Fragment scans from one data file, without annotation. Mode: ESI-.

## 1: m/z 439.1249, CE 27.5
strong (>30%): 149.008
medium (5-30%): 187.076 125.023 307.119 87.008 301.035 137.024 263.129 175.003 202.063 59.013 231.102 72.992 163.003 187.040 109.028 201.055 177.019 173.060 275.092 169.014 313.035 161.024 163.039 191.034
weak (<5%): 255.029 85.028 57.033 103.003 159.044 215.071 147.008 273.041 257.045 83.013 71.013

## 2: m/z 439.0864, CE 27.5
strong (>30%): 96.968 78.958
medium (5-30%): 96.959
weak (<5%): 125.023

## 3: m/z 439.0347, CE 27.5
strong (>30%): 281.045 253.050
medium (5-30%): 282.049
weak (<5%): 59.013 439.034 252.042 209.060 225.055 254.054 224.047 223.040 251.035

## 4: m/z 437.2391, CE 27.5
strong (>30%): 59.013
medium (5-30%): 87.044 71.013
weak (<5%): 161.045 101.023 85.028 113.023 73.028 377.218

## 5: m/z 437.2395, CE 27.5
strong (>30%): 305.197 437.239 71.013 101.023 59.013 85.028 73.028 161.045
medium (5-30%): 113.023 237.113 89.023 83.013 99.008 159.029 57.033 55.018 306.200 131.034 87.007 125.024 95.013
weak (<5%): 72.992 193.123 97.028 143.034 233.066 75.007 81.033 111.008 129.018 209.117 86.000 149.045 238.117 61.987 115.039

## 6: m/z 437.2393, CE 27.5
strong (>30%): 59.013 87.044
weak (<5%): 71.012 101.023

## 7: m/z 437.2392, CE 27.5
strong (>30%): 59.013 87.044
weak (<5%): 71.013 101.023 283.060 85.028

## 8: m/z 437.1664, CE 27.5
strong (>30%): 437.166 85.028 75.007 71.013 113.023
medium (5-30%): 59.013 89.023 99.008 87.008 101.023 72.992
weak (<5%): 57.033 119.034 95.013 115.002 175.024 125.023 83.012 73.028 55.017 117.018 123.044 157.013 173.045 131.034 377.142 58.005 72.016 97.029 129.018 150.905 318.231 180.893

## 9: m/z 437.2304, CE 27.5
strong (>30%): 59.013 305.197 71.013 101.023 85.028 73.028
medium (5-30%): 113.023 161.045 89.023 99.008 83.012 55.018 125.023 131.034 57.033 306.201 275.129
weak (<5%): 87.008 95.013 97.029 233.155 72.992 111.007 115.039 209.117 159.029 161.057 60.016 143.034 75.007 233.066 61.987 219.923 152.995 179.856 218.095

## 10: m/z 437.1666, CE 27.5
strong (>30%): 437.166 85.028
medium (5-30%): 75.007 113.023 71.013 59.012 99.008 87.007 101.023 57.033
weak (<5%): 72.992 95.013 83.013 73.028 261.135 89.023 125.023 55.017 111.008 161.044 129.018 115.002 157.013 168.005 169.013 123.008 175.024 139.003 112.016 97.029 103.002 338.094 193.147

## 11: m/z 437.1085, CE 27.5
strong (>30%): 437.109 169.013 125.023
medium (5-30%): 108.021 313.057 123.008 123.044 151.003 107.013 71.013
weak (<5%): 59.013 140.011 168.006 139.003 95.013 101.023 85.028 111.008 136.987 170.017 327.073 109.029 113.023 97.028 79.018 126.027 211.023

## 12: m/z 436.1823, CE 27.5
strong (>30%): 59.013
weak (<5%): 71.013 61.987

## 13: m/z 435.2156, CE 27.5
strong (>30%): 59.012
medium (5-30%): 253.096 116.066 133.050 95.085

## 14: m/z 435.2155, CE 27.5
strong (>30%): 59.012 149.023 405.063 71.013 137.023 254.020 109.029 121.028 392.408 325.072
medium (5-30%): 393.168 200.189 84.926 410.099

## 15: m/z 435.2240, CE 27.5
strong (>30%): 89.023 59.013 71.013 149.045 101.023
medium (5-30%): 99.008 113.023 73.028 131.034 435.223 191.055 119.034 85.028 125.023
weak (<5%): 161.045 179.056 58.005 72.992 83.013 95.013 143.034 251.076 87.008 150.048 337.054

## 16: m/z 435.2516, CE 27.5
strong (>30%): 152.995 78.958
medium (5-30%): 435.252 96.968
weak (<5%): 171.006

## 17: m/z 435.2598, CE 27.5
strong (>30%): 59.013
weak (<5%): 375.240 71.013 101.023 161.045

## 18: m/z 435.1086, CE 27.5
strong (>30%): 289.072 145.029 165.019
medium (5-30%): 137.023 109.028 117.033 125.023 245.082 119.049 203.071 123.044 341.067 269.082 205.050 151.039 149.023 121.029 97.028 179.035 290.075 435.109 163.039 161.060 164.011 227.069 189.019 187.039 93.033
weak (<5%): 221.081 188.047 159.044 175.039 139.039 83.013 146.033 253.086

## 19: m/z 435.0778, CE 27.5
strong (>30%): 59.013 331.065 103.003 165.055 169.013 191.055 111.008 125.024
medium (5-30%): 85.028 151.133 78.958

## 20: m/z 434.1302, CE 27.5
strong (>30%): 61.987
medium (5-30%): 229.087 209.081 273.077 107.049
weak (<5%): 122.036 59.013 121.028

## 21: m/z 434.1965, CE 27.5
strong (>30%): 143.045 128.034 254.078 434.196 272.089 59.013
medium (5-30%): 179.045 74.023 99.055 210.088 58.028 161.100 86.023 146.045 272.064 135.055 416.186 153.066 305.154 151.003 167.082 197.057 109.039 125.034 271.061 102.054
weak (<5%): 87.055 127.050 166.098 185.056 101.071 60.016 82.029 171.040 167.045 97.040

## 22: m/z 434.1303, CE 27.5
strong (>30%): 61.987 209.081
medium (5-30%): 371.134 233.081 165.091
weak (<5%): 251.092 372.138

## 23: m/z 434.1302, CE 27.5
strong (>30%): 61.987
medium (5-30%): 229.087 209.081 273.077 107.049
weak (<5%): 122.036 59.013 121.028

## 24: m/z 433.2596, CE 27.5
strong (>30%): 145.029 433.259
medium (5-30%): 119.049 163.039 117.034 287.223
weak (<5%): 146.032

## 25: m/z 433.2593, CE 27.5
strong (>30%): 145.029 433.260
medium (5-30%): 119.049 163.039 117.033 287.223
weak (<5%): 59.013 121.028 96.959 146.032 269.213 78.958

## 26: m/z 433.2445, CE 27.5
strong (>30%): 59.013
medium (5-30%): 373.223 71.013 101.023 161.045 119.049 169.014 113.023
weak (<5%): 85.028 125.023 73.028 89.023 313.057 163.039

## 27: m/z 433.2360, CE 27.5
strong (>30%): 152.995 78.958
medium (5-30%): 433.236 96.968
weak (<5%): 171.006 150.979

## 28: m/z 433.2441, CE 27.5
strong (>30%): 59.013
medium (5-30%): 71.012 373.223 101.023 161.045
weak (<5%): 85.028 113.023 73.028 89.023

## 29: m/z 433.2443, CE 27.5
strong (>30%): 59.013
medium (5-30%): 300.027 301.035 271.025 255.030 71.012
weak (<5%): 89.023 243.030 151.003 101.023

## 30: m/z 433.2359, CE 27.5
strong (>30%): 152.995 78.958
medium (5-30%): 96.968 433.236
weak (<5%): 171.006 150.979

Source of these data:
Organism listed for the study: Indigofera bungeana
Acquired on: Q Exactive
Title: Reference metabolome of Indigofera bungeana, several tissues, redundant spectra removed
